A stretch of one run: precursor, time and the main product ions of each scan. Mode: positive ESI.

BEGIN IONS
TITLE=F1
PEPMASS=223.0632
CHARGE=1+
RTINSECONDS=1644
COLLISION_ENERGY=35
208.1114 999
182.9177 125
210.1230 105
END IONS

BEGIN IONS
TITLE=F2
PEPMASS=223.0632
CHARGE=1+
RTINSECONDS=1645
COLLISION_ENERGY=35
209.0662 999
211.0679 97
END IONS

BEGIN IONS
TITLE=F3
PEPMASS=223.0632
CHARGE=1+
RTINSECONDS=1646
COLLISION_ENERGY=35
207.1208 999
208.1291 189
209.0698 98
END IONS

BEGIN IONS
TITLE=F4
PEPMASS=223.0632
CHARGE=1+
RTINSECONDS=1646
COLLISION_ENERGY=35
208.1149 999
183.0370 112
210.0448 98
END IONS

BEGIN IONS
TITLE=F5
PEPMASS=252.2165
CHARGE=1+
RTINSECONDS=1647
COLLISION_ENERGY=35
207.2234 999
210.9189 144
234.1429 69
236.0556 52
END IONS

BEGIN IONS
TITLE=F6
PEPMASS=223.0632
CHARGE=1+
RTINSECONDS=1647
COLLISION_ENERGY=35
209.0472 999
211.0375 103
183.8175 43
END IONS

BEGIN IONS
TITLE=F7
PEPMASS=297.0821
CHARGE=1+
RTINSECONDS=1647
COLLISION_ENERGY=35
281.0965 999
END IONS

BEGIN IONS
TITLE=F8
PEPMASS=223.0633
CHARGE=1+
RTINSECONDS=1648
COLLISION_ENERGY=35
207.1261 999
208.1143 187
209.0858 97
END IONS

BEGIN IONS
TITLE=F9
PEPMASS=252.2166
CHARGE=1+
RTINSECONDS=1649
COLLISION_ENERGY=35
207.2036 999
211.1003 163
234.1688 72
235.9612 57
END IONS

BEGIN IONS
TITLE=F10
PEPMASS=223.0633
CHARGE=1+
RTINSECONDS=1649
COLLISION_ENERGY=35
208.0095 999
182.9748 117
210.0401 95
END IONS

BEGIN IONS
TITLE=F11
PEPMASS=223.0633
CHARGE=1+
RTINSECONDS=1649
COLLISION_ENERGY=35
209.0764 999
211.1070 82
END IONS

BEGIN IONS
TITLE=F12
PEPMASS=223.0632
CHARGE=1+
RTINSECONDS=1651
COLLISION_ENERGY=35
207.0521 999
208.1265 211
209.0953 101
END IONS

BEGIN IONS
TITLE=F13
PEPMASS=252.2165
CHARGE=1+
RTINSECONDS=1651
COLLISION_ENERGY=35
207.1934 999
211.0641 147
234.1822 66
END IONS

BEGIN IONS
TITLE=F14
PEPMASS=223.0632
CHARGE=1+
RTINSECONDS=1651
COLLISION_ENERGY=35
208.0940 999
182.9513 112
210.0364 95
207.0793 65
END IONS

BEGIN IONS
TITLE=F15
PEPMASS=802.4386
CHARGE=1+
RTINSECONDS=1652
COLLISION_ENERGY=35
783.9617 999
784.6638 682
747.9172 235
662.0619 206
738.8871 168
483.8175 119
END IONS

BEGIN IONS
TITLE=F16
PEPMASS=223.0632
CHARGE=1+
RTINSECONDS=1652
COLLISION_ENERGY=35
209.1012 999
211.1178 89
END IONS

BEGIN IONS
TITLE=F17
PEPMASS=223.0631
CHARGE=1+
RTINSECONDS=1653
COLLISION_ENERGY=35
207.0586 999
208.0571 202
209.0878 111
END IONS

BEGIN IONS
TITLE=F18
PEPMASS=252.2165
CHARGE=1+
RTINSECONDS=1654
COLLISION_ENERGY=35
207.2149 999
210.9375 203
234.0006 92
235.9274 43
END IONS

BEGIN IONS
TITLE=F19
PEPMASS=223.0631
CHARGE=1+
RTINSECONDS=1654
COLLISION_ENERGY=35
208.0969 999
182.9842 135
210.1362 84
207.2214 79
END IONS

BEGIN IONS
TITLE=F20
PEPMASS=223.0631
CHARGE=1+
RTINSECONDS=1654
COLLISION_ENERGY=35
209.0606 999
211.0737 82
183.9786 44
END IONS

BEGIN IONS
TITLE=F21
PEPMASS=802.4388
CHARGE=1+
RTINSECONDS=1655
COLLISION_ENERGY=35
410.0835 999
766.7719 975
739.1533 556
728.9211 463
742.2258 400
720.8531 342
END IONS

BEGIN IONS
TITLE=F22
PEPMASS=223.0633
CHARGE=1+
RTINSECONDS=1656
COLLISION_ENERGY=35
207.0967 999
208.1191 195
209.0938 101
END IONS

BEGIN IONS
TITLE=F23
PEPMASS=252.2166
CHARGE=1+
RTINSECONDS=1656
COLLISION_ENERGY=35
207.2645 999
211.1174 210
234.1769 102
235.9633 54
END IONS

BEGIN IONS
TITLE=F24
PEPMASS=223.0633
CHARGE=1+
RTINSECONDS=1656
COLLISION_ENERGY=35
208.0893 999
182.9657 133
210.0511 107
END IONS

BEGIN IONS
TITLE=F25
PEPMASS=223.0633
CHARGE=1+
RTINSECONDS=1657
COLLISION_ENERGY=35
209.0922 999
211.0236 111
184.0438 44
END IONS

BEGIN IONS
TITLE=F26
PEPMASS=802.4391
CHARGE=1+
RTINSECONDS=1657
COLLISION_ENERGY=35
758.4381 999
605.0410 362
705.7469 159
774.3347 137
560.4146 97
END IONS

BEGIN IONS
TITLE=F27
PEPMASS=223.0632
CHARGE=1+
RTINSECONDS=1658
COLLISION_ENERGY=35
207.0793 999
208.1318 211
209.0621 92
END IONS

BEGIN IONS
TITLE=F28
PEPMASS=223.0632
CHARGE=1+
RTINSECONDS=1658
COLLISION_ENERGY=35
208.1400 999
182.9906 107
210.0278 93
END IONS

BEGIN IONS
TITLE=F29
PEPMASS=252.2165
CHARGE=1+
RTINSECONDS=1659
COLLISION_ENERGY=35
207.1561 999
211.1359 220
234.0339 65
END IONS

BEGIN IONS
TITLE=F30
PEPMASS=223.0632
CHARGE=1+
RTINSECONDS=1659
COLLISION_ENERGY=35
209.0721 999
211.0981 94
184.0934 43
END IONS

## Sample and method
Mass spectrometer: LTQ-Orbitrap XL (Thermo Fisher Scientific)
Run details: blank or medium control
Dataset: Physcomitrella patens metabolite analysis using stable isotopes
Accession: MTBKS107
